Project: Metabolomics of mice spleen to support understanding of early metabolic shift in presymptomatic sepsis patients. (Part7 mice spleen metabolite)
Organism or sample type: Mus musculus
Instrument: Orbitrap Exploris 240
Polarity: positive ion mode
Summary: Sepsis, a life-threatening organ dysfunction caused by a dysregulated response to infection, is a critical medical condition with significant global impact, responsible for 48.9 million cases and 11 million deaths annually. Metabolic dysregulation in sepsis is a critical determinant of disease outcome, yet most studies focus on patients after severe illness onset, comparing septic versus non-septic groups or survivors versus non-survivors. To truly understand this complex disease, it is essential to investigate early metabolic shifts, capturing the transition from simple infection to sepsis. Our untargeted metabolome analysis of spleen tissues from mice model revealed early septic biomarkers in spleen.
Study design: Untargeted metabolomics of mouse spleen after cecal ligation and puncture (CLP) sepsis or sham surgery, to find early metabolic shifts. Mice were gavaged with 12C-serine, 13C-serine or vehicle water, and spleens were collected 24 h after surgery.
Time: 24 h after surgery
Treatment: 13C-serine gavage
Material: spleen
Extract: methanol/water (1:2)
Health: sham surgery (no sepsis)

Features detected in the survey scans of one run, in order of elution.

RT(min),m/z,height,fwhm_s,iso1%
1.55,248.124,1.8e5,3,-
1.55,130.050,1.7e5,3,-
1.55,130.086,1.7e5,5,-
1.55,262.103,1.6e5,4,-
1.55,129.102,1.5e5,3,-
1.55,319.022,1.4e5,2,-
1.55,90.971,1.3e5,174,-
1.55,88.039,1.3e5,3,-
1.56,244.129,3.9e5,2,-
1.56,172.992,1.7e5,28,-
1.56,156.077,1.7e5,4,-
1.56,237.134,1.6e5,3,14
1.58,215.016,6.0e5,3,10
1.58,260.197,3.2e5,3,-
1.58,230.990,1.9e5,5,-
1.59,126.022,1.9e5,4,-
1.59,168.032,1.7e5,4,-
1.61,186.106,4.8e5,3,-
1.61,232.092,2.2e5,3,-
1.61,292.018,1.5e5,4,-
1.62,277.103,7.8e5,3,11
1.62,259.092,5.7e5,3,11
1.64,84.044,3.5e5,12,-
1.65,117.959,1.5e6,7,-
1.65,89.964,6.5e5,21,3
1.66,217.118,4.4e5,4,-
1.67,288.228,2.4e5,3,11
1.67,535.236,1.5e5,4,24
1.70,74.096,6.3e5,8,-
1.70,260.172,3.5e5,4,-
1.71,462.219,1.8e5,3,19
1.71,194.048,1.7e5,3,-
1.74,117.959,1.6e6,5,-
1.74,248.160,1.0e6,4,12
1.74,80.049,6.2e5,13,-
1.75,69.045,4.3e5,15,-
1.75,127.073,1.7e5,3,-
1.76,302.067,4.5e5,3,-
1.76,204.147,3.8e5,3,-
1.78,232.129,9.6e5,3,9
1.78,147.076,5.8e5,3,-
1.78,90.055,4.0e5,3,-
1.78,88.076,1.8e5,4,-
1.78,169.058,1.4e5,3,-
1.79,173.092,2.3e5,3,-
1.81,250.809,3.3e5,2,27
1.81,402.669,3.0e5,3,38
1.81,399.145,2.5e5,3,24
1.81,414.143,1.5e5,3,-
1.83,218.011,4.6e5,3,-
1.83,255.098,2.8e5,3,-
1.83,253.130,2.7e5,3,-
1.83,123.055,2.2e5,3,-
1.84,290.182,4.2e5,3,-
1.84,204.098,3.3e5,3,9
1.84,431.236,3.3e5,3,-
1.84,347.199,2.4e5,3,34
1.84,187.071,2.3e5,3,-
1.84,310.154,1.6e5,3,-
1.85,278.153,7.6e5,3,13
1.85,199.069,2.9e5,3,-
1.85,159.076,2.8e5,3,-
1.86,317.193,4.8e5,3,12
1.86,69.045,3.2e5,6,-
1.86,231.145,1.8e5,3,-
1.87,104.071,1.6e6,3,5
1.87,260.172,1.6e6,3,11
1.87,80.049,1.6e6,8,5
1.87,265.112,1.2e6,3,12
1.87,222.112,1.1e6,7,13
1.87,122.071,2.1e5,2,-
1.87,287.117,1.4e5,3,-
1.89,207.098,5.6e5,3,-
1.89,245.113,3.1e5,3,-
1.89,74.096,3.0e5,7,-
1.89,289.187,2.6e5,3,-
1.89,84.044,2.2e5,7,-
1.89,256.275,1.9e5,3,-
1.89,189.087,1.7e5,2,-
1.89,255.145,1.5e5,3,-
1.90,417.198,4.8e5,3,16
1.90,167.091,3.1e5,18,8
1.90,180.069,1.4e5,3,-
1.91,134.081,1.5e6,3,-
1.91,117.959,1.3e6,4,-
1.91,246.156,9.1e5,3,-
1.91,241.130,8.3e5,3,9
1.91,214.640,4.2e5,5,16
1.91,74.060,3.3e5,3,-
1.91,185.128,2.0e5,9,23
1.91,369.250,1.8e5,8,20
1.91,187.108,1.5e5,3,-
1.92,284.135,1.4e5,3,-
1.93,130.050,1.5e6,3,6
1.93,84.044,7.2e5,4,3
1.94,89.964,4.8e5,3,-
1.94,74.096,2.5e5,14,-
1.96,246.181,4.7e5,3,-
1.96,173.092,3.1e5,4,-
1.97,276.155,1.4e6,3,11
1.97,212.113,6.3e5,4,10
1.97,234.108,4.5e5,3,8
1.97,276.166,2.5e5,3,-
1.98,217.068,7.2e5,4,9
1.98,145.050,3.5e5,6,10
1.98,132.958,2.9e5,45,-
1.98,260.172,2.2e5,4,-
1.98,205.082,1.6e5,3,-
1.98,180.087,1.6e5,4,-
1.98,187.071,1.4e5,3,-
1.99,89.964,5.8e5,3,-
1.99,85.028,2.0e5,4,-
1.99,163.060,1.7e5,4,-
2.00,205.101,2.6e5,3,-
2.00,272.172,2.6e5,3,12
2.00,150.969,1.7e5,33,-
2.07,117.959,1.5e6,9,-
2.08,144.066,1.6e6,4,8
2.08,102.055,2.2e5,5,-
2.09,189.073,2.0e5,17,-
2.09,391.182,1.6e5,3,18
2.10,190.964,3.2e5,4,4
2.10,308.899,1.5e5,5,11
2.12,233.113,9.9e5,3,9
2.13,264.101,2.1e5,4,-
2.14,117.959,1.7e6,7,-
2.15,176.984,2.3e5,4,-
2.17,101.060,6.3e5,4,5
2.18,189.123,6.7e5,4,10
2.21,118.086,9.3e5,27,-
2.21,201.123,2.2e5,4,8
2.21,84.044,2.0e5,9,-
2.24,246.156,1.6e6,5,10
2.25,112.051,3.4e5,5,-
2.27,457.169,1.4e5,5,21
2.29,117.959,1.5e6,5,-
2.29,89.964,6.7e5,12,-
2.34,104.053,1.5e6,4,5
2.34,249.983,2.9e5,4,6
2.34,102.055,1.7e5,4,-
2.34,353.029,1.4e5,3,-
2.40,237.090,1.4e5,4,-
2.42,274.187,3.1e5,5,10
2.43,74.096,2.1e5,21,-
2.44,145.049,2.7e5,2,-
2.44,289.187,2.7e5,4,17
2.44,85.028,2.2e5,2,13
2.45,117.959,1.6e6,12,-
2.46,85.028,6.7e5,3,4
2.46,73.969,3.4e5,28,-
2.46,119.959,1.4e5,26,-
2.48,145.049,8.0e5,3,5
2.48,205.121,2.8e5,4,-
2.49,161.092,1.7e6,4,6
2.49,308.091,1.4e6,4,12
2.49,90.055,2.6e5,4,-
2.49,183.074,1.8e5,4,-
2.49,313.310,1.5e5,301,-
2.54,74.096,2.0e5,13,-
2.56,276.167,6.9e5,4,12
2.60,117.959,1.5e6,11,-
2.60,120.065,1.2e6,4,5
2.60,173.092,8.3e5,4,7
2.60,213.085,2.8e5,4,-
2.61,200.103,7.3e5,4,9
2.61,201.087,6.0e5,5,9
2.62,218.113,8.9e5,5,8
2.63,84.044,6.6e5,5,4
2.67,306.159,6.1e5,5,13
2.69,135.969,4.0e5,49,-
2.86,248.124,7.7e5,5,12
2.86,135.969,4.4e5,78,-
2.86,74.096,2.1e5,34,-
2.87,117.959,1.7e6,15,-
2.87,264.873,3.3e5,123,7
2.88,73.969,2.7e5,29,-
2.95,310.176,2.1e5,5,17
2.97,215.648,1.5e5,6,18
3.01,262.140,8.2e5,4,12
3.01,262.176,3.3e5,4,11
3.01,187.108,1.6e5,7,10
3.02,166.086,1.6e5,4,-
3.03,117.959,1.6e6,8,-
3.04,247.129,9.6e5,5,11
3.04,84.044,1.9e5,19,-
3.09,80.049,5.2e5,42,-
3.09,72.081,3.8e5,5,5
3.11,204.087,1.9e5,5,11
3.12,349.208,9.0e5,5,15
3.17,212.113,2.4e5,5,10
3.17,163.060,1.7e5,5,-
3.18,89.964,7.8e5,47,3
3.20,117.959,1.7e6,8,-
3.20,263.889,2.8e5,123,-
3.20,176.972,2.2e5,189,-
3.24,89.964,7.5e5,6,-
3.24,290.171,2.1e5,5,15
3.28,203.102,1.5e5,4,-
3.29,191.103,7.0e5,4,7
3.29,221.113,3.0e5,4,-
